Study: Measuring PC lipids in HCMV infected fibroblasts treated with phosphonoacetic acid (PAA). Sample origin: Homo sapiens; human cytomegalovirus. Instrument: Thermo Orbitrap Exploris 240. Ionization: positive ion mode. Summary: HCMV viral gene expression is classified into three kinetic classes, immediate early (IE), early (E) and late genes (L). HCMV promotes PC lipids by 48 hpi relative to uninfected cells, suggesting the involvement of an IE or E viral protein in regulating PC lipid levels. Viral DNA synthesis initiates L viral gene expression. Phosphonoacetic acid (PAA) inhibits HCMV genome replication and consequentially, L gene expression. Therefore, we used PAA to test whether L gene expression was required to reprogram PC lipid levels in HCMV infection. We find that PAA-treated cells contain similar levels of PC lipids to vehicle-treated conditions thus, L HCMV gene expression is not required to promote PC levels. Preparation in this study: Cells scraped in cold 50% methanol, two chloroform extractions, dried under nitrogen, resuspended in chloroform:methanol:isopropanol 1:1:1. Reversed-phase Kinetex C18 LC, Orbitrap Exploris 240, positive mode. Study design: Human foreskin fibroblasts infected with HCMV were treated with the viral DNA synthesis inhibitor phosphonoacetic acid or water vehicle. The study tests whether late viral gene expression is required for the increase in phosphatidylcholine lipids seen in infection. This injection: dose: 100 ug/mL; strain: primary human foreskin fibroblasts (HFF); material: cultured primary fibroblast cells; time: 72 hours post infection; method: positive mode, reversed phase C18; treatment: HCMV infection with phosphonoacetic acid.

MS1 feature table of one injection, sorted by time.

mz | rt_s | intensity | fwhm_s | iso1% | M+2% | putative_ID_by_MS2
774.7123 | 789 | 1.2e6 | 6 | 57 | 15 |
369.3515 | 793 | 2.2e6 | 7 | 33 | 5 | C27H45+
808.7904 | 793 | 8.5e5 | 6 | 54 | 18 |
724.6965 | 794 | 1.7e6 | 6 | 50 | 13 | CE 22:1, C49H86O2 [M+NH4]+
766.7434 | 794 | 9.4e5 | 6 | 61 | 20 |
750.7122 | 800 | 1.2e6 | 7 | 61 | 22 |
908.8637 | 801 | 1.2e6 | 6 | 58 | 20 | TG 54:0, C57H110O6 [M+NH4]+
934.8798 | 805 | 9.3e5 | 7 | 69 | 25 |
776.7279 | 808 | 2.3e6 | 5 | 61 | 16 |
960.8952 | 808 | 1.3e6 | 8 | 69 | 25 | TG 58:2, C61H114O6 [M+NH4]+
818.7748 | 808 | 9.0e5 | 5 | 57 | - |
369.3516 | 820 | 5.4e6 | 6 | 30 | 6 | C27H45+
752.7278 | 820 | 4.4e6 | 5 | 54 | 16 | C51H94NO2+
794.7747 | 820 | 2.6e6 | 6 | 54 | 17 |
836.8216 | 820 | 1.8e6 | 5 | 66 | 21 |
757.6832 | 820 | 1.5e6 | 6 | 61 | 17 |
808.7904 | 820 | 1.4e6 | 6 | 59 | 16 |
822.8059 | 821 | 1.0e6 | 7 | 63 | 27 |
778.7434 | 825 | 1.9e6 | 6 | 56 | 17 |
962.9107 | 827 | 1.5e6 | 7 | 69 | 21 | TG 58:1, C61H116O6 [M+NH4]+
1073.0206 | 830 | 9.0e5 | 7 | 74 | 32 |
988.9263 | 831 | 2.1e6 | 8 | 66 | 26 | TG 60:2, C63H118O6 [M+NH4]+
1014.9419 | 834 | 9.1e5 | 6 | 76 | 31 |
369.3516 | 845 | 7.1e6 | 6 | 28 | 4 |
780.7591 | 845 | 6.5e6 | 5 | 56 | 20 | C53H98NO2+
822.8060 | 845 | 3.1e6 | 5 | 63 | 24 |
864.8530 | 845 | 2.6e6 | 5 | 64 | 20 |
836.8218 | 845 | 1.8e6 | 5 | 64 | 28 |
785.7145 | 845 | 1.8e6 | 5 | 66 | 18 |
850.8373 | 845 | 1.5e6 | 5 | 60 | 18 |
990.9420 | 849 | 1.2e6 | 8 | 83 | 32 | TG 60:1, C63H120O6 [M+NH4]+
1016.9577 | 852 | 1.1e6 | 7 | 72 | 37 | TG 62:2, C65H122O6 [M+NH4]+
369.3516 | 869 | 3.2e6 | 6 | 29 | - |
808.7904 | 870 | 1.4e6 | 5 | 63 | 25 |
465.3767 | 1058 | 2.7e6 | 858 | - | - |
451.3611 | 1071 | 3.6e6 | 858 | - | - |
256.1842 | 1120 | 2.6e6 | 769 | - | - |
209.2012 | 1173 | 1.8e6 | 689 | - | - |
296.2154 | 1309 | 1.1e6 | 731 | - | - | C16H30N3S+
564.3588 | 1312 | 8.7e5 | 6 | - | - | dodecaethylene glycol, C24H50O13 [M+NH4]+
413.2662 | 1321 | 6.5e6 | 20 | 25 | - |
429.2401 | 1326 | 1.9e6 | 19 | 29 | - |
513.8424 | 1395 | 1.2e7 | 4 | 16 | - |
485.8114 | 1395 | 5.2e6 | 4 | - | - |
467.8015 | 1395 | 3.8e6 | 4 | - | - |
467.8370 | 1395 | 3.7e6 | 4 | - | - |
453.7850 | 1395 | 3.2e6 | 4 | - | - |
471.7959 | 1395 | 3.0e6 | 4 | - | - |
470.8118 | 1395 | 2.9e6 | 5 | - | - |
511.8473 | 1395 | 2.5e6 | 6 | - | - |
481.8892 | 1395 | 2.1e6 | 5 | - | - |
439.8060 | 1395 | 1.9e6 | 5 | - | - |
453.8580 | 1395 | 1.6e6 | 6 | - | - |
531.8533 | 1395 | 1.0e6 | 5 | - | - |
573.9003 | 1395 | 9.3e5 | 6 | - | - |
513.8425 | 1555 | 2.9e6 | 4 | 18 | - |
485.8113 | 1555 | 1.7e6 | 4 | - | - |
467.8371 | 1555 | 1.1e6 | 3 | - | - |
471.7957 | 1555 | 1.1e6 | 4 | - | - |
453.7848 | 1555 | 9.8e5 | 4 | - | - |
470.8116 | 1555 | 9.1e5 | 6 | - | - |
576.4174 | 1609 | 9.3e5 | 12 | 43 | 12 |
256.2634 | 1622 | 2.3e7 | 19 | 16 | - |
284.2947 | 1635 | 1.8e7 | 14 | 17 | 2 |
256.1842 | 1642 | 1.3e6 | 80 | - | - |
338.3417 | 1644 | 5.2e6 | 14 | 27 | - | C22H43NO [M+H]+
490.3891 | 1645 | 8.4e5 | 16 | - | - |
393.2906 | 1646 | 5.8e6 | 14 | 13 | - |
492.4045 | 1648 | 6.5e7 | 17 | 34 | 6 |
478.3889 | 1648 | 5.1e7 | 17 | 34 | 5 | C29H52NO4+
450.3576 | 1648 | 4.1e7 | 16 | 31 | 5 | C27H48NO4+
464.3732 | 1648 | 2.7e7 | 17 | 34 | 6 | C28H50NO4+
279.1590 | 1648 | 9.4e6 | 14 | 17 | - | C16H23O4+
391.2843 | 1649 | 1.7e8 | 14 | 25 | - |
413.2661 | 1649 | 2.7e7 | 19 | 28 | 4 |
429.2401 | 1649 | 7.4e6 | 16 | 26 | 7 |
803.5430 | 1650 | 3.0e7 | 12 | 49 | - |
798.5877 | 1650 | 7.6e6 | 11 | 51 | 19 |
435.3216 | 1650 | 3.6e6 | 16 | 29 | - |
819.5170 | 1650 | 2.6e6 | 12 | 62 | - |
371.3155 | 1651 | 2.2e6 | 13 | - | - | Di(2-ethylhexyl) adipate, C22H42O4 [M+H]+
506.3838 | 1651 | 1.6e6 | 18 | 36 | - |
261.1484 | 1651 | 1.4e6 | 15 | - | - |
590.4331 | 1657 | 1.8e6 | 8 | 40 | 11 |
576.4173 | 1657 | 1.3e6 | 9 | 40 | - |
489.3127 | 1658 | 1.3e6 | 9 | 37 | - | C29H46O4P+
366.3730 | 1664 | 4.0e6 | 10 | 27 | 5 |
513.8423 | 1669 | 9.2e5 | 4 | - | - |
513.8424 | 1768 | 4.3e6 | 4 | 15 | 4 |
485.8112 | 1768 | 2.9e6 | 4 | 14 | 4 |
471.7957 | 1768 | 2.1e6 | 4 | 12 | - |
467.8370 | 1768 | 2.1e6 | 4 | 13 | - |
453.7848 | 1768 | 1.6e6 | 4 | 13 | - |
439.8058 | 1768 | 1.5e6 | 4 | 9 | - |
470.8116 | 1768 | 1.4e6 | 4 | 12 | - |
453.8579 | 1768 | 1.0e6 | 4 | 14 | - |
481.8891 | 1768 | 9.0e5 | 4 | 16 | - |
408.7873 | 1768 | 8.8e5 | 4 | 10 | - |
511.8472 | 1768 | 8.6e5 | 4 | 14 | - |
